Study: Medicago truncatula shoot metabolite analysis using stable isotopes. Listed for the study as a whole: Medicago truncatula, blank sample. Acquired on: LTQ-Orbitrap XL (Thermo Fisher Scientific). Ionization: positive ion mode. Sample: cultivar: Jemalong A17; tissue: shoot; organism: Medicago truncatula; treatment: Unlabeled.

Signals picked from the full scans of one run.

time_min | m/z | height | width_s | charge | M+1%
23.28 | 568.261 | 1.3e5 | 8 | - | -
23.28 | 530.130 | 1.2e5 | 7 | - | -
23.31 | 498.402 | 1.9e5 | 7 | 1 | 22
23.31 | 462.198 | 1.8e5 | 9 | 1 | 19
23.31 | 490.229 | 1.8e5 | 11 | - | -
23.31 | 518.261 | 1.4e5 | 10 | 1 | 23
23.31 | 505.183 | 1.3e5 | 10 | - | -
23.31 | 957.471 | 1.1e5 | 9 | 1 | 52
23.34 | 558.209 | 3.9e5 | 8 | 1 | 27
23.34 | 473.203 | 3.9e5 | 10 | 1 | 24
23.34 | 445.171 | 2.0e5 | 9 | 1 | 23
23.34 | 455.192 | 1.7e5 | 10 | 1 | 23
23.39 | 755.296 | 3.9e5 | 6 | 1 | 27
23.39 | 405.108 | 3.9e5 | 9 | 1 | 16
23.39 | 379.151 | 3.8e5 | 9 | 1 | 21
23.39 | 386.134 | 3.5e5 | 8 | 2 | 37
23.39 | 127.039 | 3.2e5 | 9 | - | -
23.39 | 249.061 | 2.7e5 | 9 | 1 | 12
23.39 | 777.278 | 2.1e5 | 6 | - | -
23.39 | 771.261 | 2.0e5 | 8 | 1 | 32
23.39 | 411.125 | 1.9e5 | 9 | 1 | 13
23.39 | 405.116 | 1.7e5 | 8 | - | -
23.39 | 421.080 | 1.7e5 | 9 | - | -
23.39 | 414.271 | 1.6e5 | 9 | - | -
23.39 | 440.250 | 1.6e5 | 11 | 1 | 22
23.39 | 424.209 | 1.6e5 | 9 | 1 | 17
23.39 | 313.129 | 1.5e5 | 9 | - | -
23.39 | 213.040 | 1.2e5 | 9 | - | -
23.39 | 105.018 | 1.2e5 | 8 | - | -
23.39 | 223.571 | 1.1e5 | 11 | 2 | 29
23.39 | 485.224 | 9.7e4 | 8 | - | -
23.41 | 776.357 | 5.6e5 | 8 | 1 | 34
23.41 | 395.192 | 3.3e5 | 9 | 1 | 20
23.41 | 781.312 | 2.4e5 | 6 | 1 | 31
23.41 | 638.340 | 9.7e4 | 8 | 1 | 23
23.44 | 626.246 | 4.7e5 | 8 | 1 | 30
23.44 | 609.219 | 2.6e5 | 8 | 1 | 29
23.44 | 399.142 | 1.1e5 | 9 | 2 | 28
23.44 | 654.277 | 1.1e5 | 8 | - | -
23.47 | 933.375 | 3.0e5 | 6 | 1 | 44
23.47 | 697.273 | 2.0e5 | 14 | 1 | 35
23.47 | 605.318 | 1.6e5 | 11 | 1 | 31
23.47 | 236.579 | 1.4e5 | 12 | - | -
23.47 | 640.355 | 1.2e5 | 11 | 1 | 23
23.49 | 699.289 | 2.8e5 | 9 | 1 | 35
23.49 | 587.273 | 1.9e5 | 9 | 1 | 30
23.49 | 109.101 | 1.6e5 | 11 | - | -
23.49 | 564.197 | 1.6e5 | 9 | 1 | 33
23.49 | 447.096 | 1.3e5 | 11 | - | -
23.49 | 448.219 | 1.3e5 | 9 | - | -
23.49 | 956.366 | 1.1e5 | 7 | 1 | 50
23.49 | 951.411 | 1.1e5 | 7 | 1 | 54
23.49 | 431.192 | 1.1e5 | 7 | - | -
23.51 | 216.065 | 6.8e5 | 9 | 2 | 23
23.51 | 431.123 | 3.9e5 | 9 | 1 | 20
23.51 | 807.328 | 3.2e5 | 7 | 1 | 44
23.51 | 785.346 | 2.6e5 | 7 | 1 | 35
23.51 | 357.155 | 2.2e5 | 9 | - | -
23.51 | 186.957 | 2.2e5 | 9 | - | -
23.51 | 829.310 | 2.1e5 | 6 | 1 | 39
23.51 | 437.141 | 2.1e5 | 9 | - | -
23.51 | 412.150 | 2.0e5 | 6 | 2 | 47
23.51 | 127.112 | 1.7e5 | 12 | - | -
23.51 | 446.088 | 1.7e5 | 6 | - | -
23.51 | 823.292 | 1.7e5 | 6 | 1 | 41
23.51 | 466.266 | 1.7e5 | 9 | - | -
23.51 | 431.132 | 1.6e5 | 9 | 1 | 18
23.51 | 158.962 | 1.2e5 | 9 | - | -
23.51 | 679.263 | 1.2e5 | 9 | 1 | 34
23.51 | 584.238 | 1.1e5 | 9 | - | -
23.54 | 360.185 | 4.3e5 | 7 | 1 | 18
23.54 | 651.267 | 1.1e5 | 9 | 1 | 33
23.54 | 521.251 | 9.7e4 | 8 | 1 | 34
23.56 | 469.265 | 2.3e5 | 8 | 1 | 23
23.56 | 512.204 | 1.7e5 | 11 | 1 | 36
23.56 | 486.292 | 1.5e5 | 6 | - | -
23.56 | 493.169 | 1.3e5 | 8 | - | -
23.56 | 516.245 | 1.2e5 | 11 | 1 | 28
23.56 | 606.240 | 1.2e5 | 10 | 1 | 39
23.56 | 347.171 | 9.8e4 | 8 | - | -
23.59 | 813.189 | 1.6e5 | 10 | 1 | 38
23.59 | 329.160 | 1.0e5 | 8 | - | -
23.62 | 474.198 | 2.0e5 | 7 | 1 | 23
23.62 | 248.113 | 1.0e5 | 9 | - | -
23.65 | 654.241 | 2.0e5 | 9 | 1 | 31
23.68 | 182.191 | 3.9e5 | 8 | - | -
23.68 | 430.172 | 1.6e5 | 9 | - | -
23.68 | 686.267 | 1.2e5 | 9 | - | -
23.68 | 619.203 | 1.1e5 | 9 | - | -
23.71 | 422.229 | 3.3e5 | 10 | 1 | 24
23.71 | 345.145 | 3.0e5 | 10 | 1 | 17
23.71 | 467.250 | 2.5e5 | 13 | - | -
23.71 | 442.229 | 2.1e5 | 10 | 1 | 19
23.71 | 470.261 | 1.1e5 | 9 | - | -
23.71 | 521.333 | 1.1e5 | 8 | 1 | 36
23.73 | 437.140 | 2.1e5 | 11 | 1 | 19
23.73 | 496.276 | 1.4e5 | 9 | 1 | 18
23.73 | 468.245 | 1.4e5 | 9 | - | -
23.73 | 829.310 | 1.3e5 | 7 | 1 | 39
23.73 | 451.218 | 1.1e5 | 8 | - | -
23.75 | 375.166 | 6.8e5 | 7 | 1 | 18
23.75 | 807.328 | 5.4e5 | 7 | 1 | 37
23.75 | 785.346 | 5.4e5 | 6 | 1 | 33
23.75 | 431.123 | 4.1e5 | 11 | 1 | 18
23.75 | 357.155 | 3.9e5 | 9 | 1 | 19
23.75 | 526.220 | 3.7e5 | 8 | 1 | 29
23.75 | 662.324 | 3.5e5 | 7 | 1 | 26
23.75 | 473.203 | 3.1e5 | 9 | 1 | 24
23.75 | 207.138 | 2.8e5 | 9 | 1 | 11
23.75 | 1014.441 | 2.6e5 | 6 | 1 | 54
23.75 | 412.150 | 2.5e5 | 7 | 2 | 38
23.75 | 711.289 | 2.4e5 | 9 | 1 | 32
23.75 | 466.266 | 2.2e5 | 9 | 1 | 23
23.75 | 830.404 | 2.1e5 | 7 | 1 | 39
23.75 | 127.112 | 2.0e5 | 11 | - | -
23.75 | 109.101 | 1.9e5 | 7 | - | -
23.75 | 236.579 | 1.8e5 | 9 | 2 | 21
23.75 | 572.293 | 1.8e5 | 16 | 1 | 29
23.75 | 627.227 | 1.7e5 | 9 | 1 | 28
23.75 | 431.132 | 1.7e5 | 7 | 1 | 20
23.75 | 823.292 | 1.6e5 | 7 | - | -
23.75 | 225.149 | 1.4e5 | 11 | - | -
23.75 | 447.096 | 1.1e5 | 9 | - | -
23.78 | 555.266 | 1.5e5 | 9 | 1 | 27
23.78 | 486.256 | 1.3e5 | 8 | - | -
23.81 | 649.288 | 6.2e5 | 9 | - | -
23.81 | 458.224 | 2.5e5 | 8 | 1 | 16
23.81 | 354.177 | 2.2e5 | 10 | 1 | 13
23.81 | 538.230 | 1.6e5 | 7 | 1 | 39
23.81 | 441.197 | 1.1e5 | 8 | - | -
23.81 | 463.180 | 1.0e5 | 8 | - | -
23.81 | 341.139 | 9.9e4 | 7 | - | -
23.81 | 359.132 | 9.8e4 | 9 | - | -
23.87 | 536.235 | 1.4e5 | 14 | 1 | 29
23.87 | 431.192 | 1.3e5 | 8 | - | -
23.90 | 395.192 | 4.5e5 | 8 | 1 | 15
23.90 | 493.135 | 3.2e5 | 8 | 1 | 25
23.90 | 203.122 | 1.7e5 | 46 | 1 | 11
23.90 | 1140.546 | 1.5e5 | 8 | - | -
23.90 | 769.199 | 1.5e5 | 8 | - | -
23.90 | 377.181 | 1.3e5 | 10 | - | -
23.90 | 440.250 | 1.2e5 | 11 | 1 | 27
23.90 | 1121.576 | 1.2e5 | 8 | 1 | 62
23.94 | 624.230 | 4.0e5 | 8 | 1 | 32
23.94 | 503.119 | 3.2e5 | 10 | 1 | 26
23.94 | 589.193 | 2.5e5 | 8 | 1 | 34
23.94 | 499.240 | 1.1e5 | 8 | - | -
23.94 | 475.218 | 1.1e5 | 26 | 1 | 23
23.97 | 433.171 | 5.5e5 | 10 | 1 | 19
23.97 | 484.240 | 3.5e5 | 10 | - | -
23.97 | 753.168 | 3.0e5 | 8 | 1 | 44
23.97 | 455.153 | 2.6e5 | 10 | 1 | 25
23.97 | 451.201 | 1.8e5 | 10 | - | -
23.97 | 451.218 | 1.8e5 | 8 | - | -
23.97 | 496.276 | 1.5e5 | 10 | - | -
23.97 | 468.245 | 1.4e5 | 10 | - | -
23.97 | 656.256 | 1.3e5 | 10 | 1 | 36
23.97 | 381.130 | 1.3e5 | 10 | - | -
23.97 | 726.319 | 1.2e5 | 8 | - | -
23.97 | 401.181 | 1.1e5 | 18 | 1 | 26
23.97 | 512.271 | 1.0e5 | 10 | - | -
24.01 | 416.265 | 6.1e5 | 10 | 1 | 24
24.01 | 437.222 | 5.9e5 | 20 | - | -
24.01 | 209.154 | 3.4e5 | 10 | 1 | 14
24.01 | 393.189 | 1.8e5 | 10 | - | -
24.01 | 682.262 | 1.3e5 | 12 | 1 | 34
24.04 | 627.313 | 2.9e5 | 8 | 2 | 68
24.04 | 1253.619 | 2.8e5 | 8 | 1 | 65
24.04 | 327.132 | 2.6e5 | 10 | 1 | 17
24.04 | 361.140 | 1.9e5 | 10 | - | -
24.04 | 153.128 | 1.3e5 | 18 | - | -
24.04 | 572.292 | 1.1e5 | 8 | - | -
24.08 | 521.333 | 2.5e5 | 8 | 1 | 34
24.08 | 626.246 | 1.2e5 | 8 | - | -
24.08 | 385.198 | 1.2e5 | 8 | - | -
24.08 | 566.391 | 1.1e5 | 8 | - | -
24.08 | 543.315 | 1.1e5 | 8 | - | -
24.11 | 717.275 | 2.6e5 | 8 | 1 | 37
24.11 | 367.124 | 2.0e5 | 8 | 2 | 42
24.11 | 711.289 | 1.5e5 | 12 | - | -
24.11 | 426.234 | 1.2e5 | 22 | 1 | 22
24.11 | 294.192 | 1.2e5 | 28 | 1 | 17
24.11 | 409.208 | 1.0e5 | 30 | - | -
24.11 | 634.329 | 1.0e5 | 7 | - | -
24.11 | 1008.503 | 1.0e5 | 8 | - | -
24.11 | 710.324 | 1.0e5 | 10 | 1 | 36
24.14 | 321.145 | 2.7e5 | 10 | 1 | 18
24.14 | 387.153 | 2.1e5 | 10 | 1 | 23
24.14 | 638.209 | 1.8e5 | 7 | 1 | 33
24.14 | 663.267 | 1.8e5 | 12 | 1 | 42
24.14 | 556.194 | 1.5e5 | 16 | 1 | 40
24.14 | 438.261 | 1.3e5 | 10 | - | -
24.14 | 366.203 | 1.0e5 | 10 | - | -
24.17 | 229.073 | 3.5e5 | 8 | 2 | 18
24.17 | 696.397 | 2.8e5 | 8 | 1 | 40
24.17 | 1124.551 | 2.6e5 | 8 | 1 | 56
24.17 | 231.050 | 2.6e5 | 10 | - | -
24.17 | 354.176 | 2.0e5 | 10 | - | -
24.17 | 457.139 | 2.0e5 | 10 | 1 | 19
24.17 | 854.403 | 1.7e5 | 8 | 1 | 32
24.17 | 961.226 | 1.7e5 | 10 | 1 | 52
24.17 | 517.317 | 1.7e5 | 10 | 1 | 32
24.17 | 720.309 | 1.7e5 | 10 | - | -
24.17 | 135.117 | 1.7e5 | 10 | - | -
24.17 | 383.171 | 1.5e5 | 8 | - | -
24.17 | 975.482 | 1.5e5 | 10 | 1 | 59
24.17 | 679.370 | 1.3e5 | 8 | - | -
24.17 | 105.018 | 1.2e5 | 8 | - | -
24.17 | 127.039 | 1.1e5 | 12 | - | -
24.17 | 535.328 | 1.0e5 | 8 | - | -
24.17 | 800.335 | 9.7e4 | 10 | - | -
24.17 | 365.160 | 9.7e4 | 10 | - | -
24.20 | 415.161 | 5.7e5 | 10 | 1 | 19
24.20 | 727.283 | 4.8e5 | 8 | 1 | 36
24.20 | 478.229 | 4.3e5 | 10 | 1 | 20
24.20 | 607.334 | 1.0e5 | 10 | - | -
24.24 | 537.161 | 4.8e5 | 8 | 1 | 28
24.24 | 582.219 | 3.5e5 | 8 | 1 | 31
24.24 | 388.161 | 3.2e5 | 10 | - | -
24.24 | 559.143 | 2.7e5 | 8 | 1 | 24
24.24 | 501.140 | 1.3e5 | 8 | - | -
24.24 | 313.107 | 1.1e5 | 8 | - | -
24.24 | 431.156 | 1.1e5 | 10 | - | -
24.27 | 542.214 | 2.3e5 | 10 | 1 | 29
24.27 | 639.267 | 1.7e5 | 10 | 1 | 42
24.27 | 320.134 | 1.6e5 | 8 | - | -
24.27 | 1137.571 | 1.6e5 | 10 | 1 | 67
24.27 | 990.492 | 1.2e5 | 8 | - | -
24.30 | 185.539 | 4.0e5 | 10 | 2 | 22
24.30 | 607.251 | 1.2e5 | 8 | 1 | 39
24.33 | 581.189 | 4.2e5 | 8 | - | -
24.33 | 456.245 | 3.1e5 | 8 | 1 | 20
24.33 | 273.087 | 3.0e5 | 10 | 1 | 17
24.33 | 375.051 | 2.4e5 | 12 | 1 | 16
24.33 | 428.213 | 2.3e5 | 10 | - | -
24.33 | 603.171 | 2.2e5 | 10 | 1 | 30
24.33 | 598.216 | 2.1e5 | 8 | - | -
24.33 | 1020.264 | 2.0e5 | 14 | 1 | 51
24.33 | 404.156 | 1.9e5 | 10 | - | -
24.33 | 310.071 | 1.7e5 | 8 | - | -
24.33 | 245.092 | 1.4e5 | 10 | - | -
24.33 | 619.136 | 1.2e5 | 8 | - | -
24.33 | 335.062 | 1.1e5 | 10 | - | -
24.33 | 194.545 | 1.1e5 | 10 | - | -
24.33 | 507.080 | 1.0e5 | 15 | 2 | 47
24.33 | 1122.535 | 9.6e4 | 8 | - | -
24.37 | 518.261 | 4.9e5 | 8 | 1 | 23
24.37 | 473.203 | 3.4e5 | 10 | 1 | 27
24.37 | 207.138 | 2.6e5 | 8 | - | -
24.37 | 371.207 | 2.1e5 | 12 | 1 | 21
24.37 | 495.185 | 2.0e5 | 8 | - | -
24.37 | 416.265 | 1.9e5 | 10 | 1 | 19
24.37 | 448.219 | 1.8e5 | 12 | 1 | 20
24.37 | 990.253 | 1.2e5 | 12 | 1 | 48
24.37 | 225.149 | 1.1e5 | 12 | - | -
24.40 | 434.239 | 1.4e5 | 9 | - | -
24.40 | 1270.609 | 1.2e5 | 9 | - | -
24.44 | 961.226 | 4.2e5 | 11 | 1 | 39
24.44 | 832.325 | 1.2e5 | 9 | - | -
24.44 | 624.360 | 1.1e5 | 18 | 1 | 29
24.48 | 608.292 | 6.1e5 | 9 | 1 | 31
24.48 | 609.257 | 1.9e5 | 9 | - | -
24.48 | 931.216 | 1.8e5 | 11 | 1 | 42
24.48 | 975.482 | 1.4e5 | 7 | - | -
24.48 | 636.324 | 1.4e5 | 9 | 1 | 30
24.48 | 512.204 | 1.3e5 | 11 | - | -
24.48 | 613.248 | 1.2e5 | 9 | - | -
24.52 | 492.245 | 3.6e5 | 14 | 1 | 26
24.52 | 410.203 | 1.6e5 | 12 | - | -
24.52 | 209.154 | 1.5e5 | 22 | - | -
24.52 | 520.276 | 1.4e5 | 12 | 1 | 27
24.52 | 398.203 | 9.8e4 | 9 | - | -
24.56 | 319.103 | 2.6e5 | 12 | - | -
24.56 | 723.288 | 2.4e5 | 9 | 1 | 38
24.56 | 373.223 | 2.1e5 | 9 | - | -
24.56 | 446.203 | 1.2e5 | 9 | - | -
24.56 | 418.281 | 1.1e5 | 9 | - | -
24.56 | 254.066 | 1.0e5 | 9 | - | -
24.59 | 713.304 | 2.1e5 | 9 | - | -
24.59 | 987.445 | 9.7e4 | 6 | - | -
24.63 | 412.218 | 3.4e5 | 10 | 1 | 16
24.63 | 682.262 | 2.4e5 | 11 | 1 | 39
24.63 | 405.130 | 1.8e5 | 11 | 1 | 19
24.63 | 538.250 | 1.7e5 | 13 | 1 | 28
24.63 | 563.141 | 1.3e5 | 8 | - | -
24.63 | 679.299 | 9.9e4 | 8 | - | -
24.66 | 193.159 | 4.3e5 | 8 | 1 | 16
24.66 | 395.192 | 3.9e5 | 12 | 1 | 21
24.66 | 377.181 | 2.8e5 | 12 | 1 | 19
24.66 | 440.250 | 2.1e5 | 12 | 1 | 13
24.66 | 793.342 | 1.7e5 | 10 | 1 | 48
24.66 | 497.170 | 1.5e5 | 13 | 1 | 27
24.66 | 417.174 | 1.3e5 | 12 | 1 | 23
24.66 | 934.466 | 1.1e5 | 8 | 1 | 59
24.66 | 346.045 | 1.1e5 | 8 | - | -
24.70 | 416.192 | 4.5e5 | 8 | 1 | 21
24.70 | 393.116 | 4.0e5 | 8 | 1 | 19
24.70 | 1135.555 | 3.1e5 | 10 | 1 | 55
24.70 | 1270.608 | 3.1e5 | 10 | 1 | 59
24.70 | 973.466 | 2.9e5 | 8 | 1 | 48
24.70 | 1122.535 | 2.5e5 | 8 | 1 | 58
24.70 | 1253.582 | 2.3e5 | 10 | 1 | 65
24.70 | 1105.508 | 2.1e5 | 10 | 1 | 59
24.70 | 205.044 | 1.7e5 | 8 | - | -
24.70 | 698.412 | 1.6e5 | 8 | 1 | 46
24.70 | 874.445 | 1.5e5 | 8 | 1 | 45
24.70 | 646.268 | 1.4e5 | 10 | 2 | 72
24.70 | 681.386 | 1.3e5 | 8 | - | -
24.70 | 519.333 | 1.2e5 | 8 | - | -
24.70 | 1121.540 | 9.7e4 | 8 | - | -
24.73 | 377.135 | 5.4e5 | 10 | 1 | 19
24.73 | 335.161 | 5.2e5 | 10 | 1 | 19
24.73 | 542.214 | 4.1e5 | 10 | 1 | 29
24.73 | 380.219 | 3.8e5 | 10 | 1 | 17
24.76 | 712.272 | 4.5e5 | 13 | 1 | 36
24.76 | 799.173 | 4.3e5 | 11 | 1 | 37
24.76 | 748.325 | 3.2e5 | 8 | 1 | 29
24.76 | 783.178 | 2.8e5 | 8 | 1 | 39
24.76 | 454.211 | 1.3e5 | 8 | - | -
24.76 | 381.130 | 1.3e5 | 8 | - | -
24.76 | 734.255 | 1.0e5 | 13 | - | -
24.76 | 535.145 | 9.7e4 | 8 | - | -
24.80 | 311.147 | 6.4e5 | 9 | 1 | 16
24.80 | 253.144 | 4.3e5 | 9 | 1 | 13
24.80 | 724.340 | 3.4e5 | 9 | 1 | 39
24.80 | 271.154 | 2.5e5 | 9 | - | -
24.80 | 791.346 | 1.1e5 | 9 | - | -
24.80 | 752.371 | 1.1e5 | 9 | - | -
24.80 | 373.118 | 1.0e5 | 9 | - | -
24.83 | 464.250 | 3.7e5 | 9 | 1 | 23
24.83 | 1091.529 | 3.2e5 | 9 | 1 | 56
24.83 | 1136.586 | 2.7e5 | 9 | 1 | 66
24.83 | 505.135 | 1.9e5 | 9 | - | -
24.83 | 441.174 | 1.9e5 | 11 | - | -
24.83 | 565.241 | 1.8e5 | 9 | - | -
24.83 | 679.262 | 1.2e5 | 11 | 1 | 29
24.83 | 457.156 | 1.1e5 | 9 | - | -
24.83 | 1113.511 | 1.0e5 | 9 | - | -
24.87 | 793.316 | 6.0e5 | 12 | 2 | 90
24.87 | 1415.635 | 1.7e5 | 9 | 1 | 71
24.87 | 785.194 | 1.3e5 | 9 | - | -
24.87 | 490.690 | 1.1e5 | 9 | - | -
24.91 | 665.283 | 5.1e5 | 10 | 1 | 35
24.91 | 973.465 | 3.5e5 | 10 | 1 | 48
24.91 | 1138.566 | 2.8e5 | 7 | 1 | 54
24.91 | 1121.539 | 2.1e5 | 12 | - | -
24.91 | 481.265 | 1.6e5 | 12 | 1 | 24
24.91 | 452.213 | 1.3e5 | 12 | - | -
24.91 | 415.161 | 1.1e5 | 10 | - | -
24.91 | 710.341 | 9.6e4 | 10 | - | -
24.95 | 562.193 | 5.6e5 | 10 | 1 | 32
24.95 | 1121.575 | 2.5e5 | 12 | 1 | 60
24.95 | 490.229 | 2.4e5 | 12 | 1 | 28
24.95 | 473.203 | 1.7e5 | 12 | 1 | 23
24.95 | 723.288 | 1.5e5 | 12 | 1 | 38
24.95 | 377.181 | 1.4e5 | 12 | 1 | 20
24.95 | 705.278 | 1.4e5 | 10 | 1 | 42
24.99 | 410.145 | 1.1e5 | 10 | 1 | 25
25.03 | 735.256 | 3.1e5 | 14 | 1 | 31
25.03 | 1407.606 | 2.3e5 | 14 | 1 | 75
25.03 | 519.332 | 1.7e5 | 14 | - | -
25.03 | 603.214 | 1.3e5 | 14 | - | -
25.03 | 929.476 | 1.2e5 | 12 | 1 | 54
25.03 | 155.851 | 1.0e5 | 12 | - | -
25.07 | 447.093 | 6.8e5 | 9 | 1 | 22
25.07 | 571.277 | 3.7e5 | 9 | 1 | 28
25.07 | 867.299 | 2.2e5 | 12 | 1 | 37
25.07 | 548.201 | 1.9e5 | 9 | 1 | 31
25.07 | 1061.518 | 1.9e5 | 12 | 1 | 51
25.07 | 542.214 | 1.1e5 | 12 | - | -
25.11 | 409.207 | 4.0e5 | 11 | 1 | 21
25.11 | 454.265 | 3.8e5 | 9 | 1 | 25
25.11 | 426.234 | 3.7e5 | 11 | 1 | 18
25.11 | 431.189 | 1.7e5 | 9 | - | -
25.11 | 353.145 | 1.2e5 | 9 | - | -
25.11 | 631.262 | 1.0e5 | 7 | - | -
25.15 | 624.230 | 6.8e5 | 9 | 1 | 29
25.15 | 341.139 | 2.4e5 | 9 | - | -
25.15 | 1415.635 | 2.0e5 | 11 | - | -
25.15 | 727.295 | 1.9e5 | 8 | 2 | 79
25.15 | 652.261 | 1.7e5 | 11 | 1 | 36
25.15 | 1433.664 | 1.4e5 | 8 | 1 | 40
25.15 | 388.161 | 1.1e5 | 11 | - | -
25.15 | 629.185 | 1.1e5 | 9 | - | -
25.18 | 493.227 | 5.9e5 | 11 | - | -
25.18 | 471.245 | 5.1e5 | 8 | 1 | 19
25.18 | 606.277 | 4.5e5 | 8 | 1 | 28
25.18 | 634.308 | 2.8e5 | 11 | 1 | 32
25.18 | 177.149 | 2.3e5 | 8 | - | -
25.18 | 589.250 | 1.6e5 | 8 | 1 | 32
25.18 | 611.232 | 1.5e5 | 8 | 1 | 28
25.18 | 434.203 | 1.3e5 | 11 | - | -
25.18 | 226.078 | 1.2e5 | 8 | - | -
25.22 | 555.197 | 1.1e5 | 11 | - | -
25.25 | 504.281 | 4.5e5 | 11 | 1 | 28
25.25 | 368.192 | 3.8e5 | 9 | 1 | 16
25.25 | 743.315 | 3.6e5 | 11 | 1 | 33
25.25 | 481.205 | 2.1e5 | 11 | 1 | 29
25.25 | 516.209 | 1.6e5 | 11 | - | -
25.25 | 373.148 | 1.2e5 | 9 | - | -
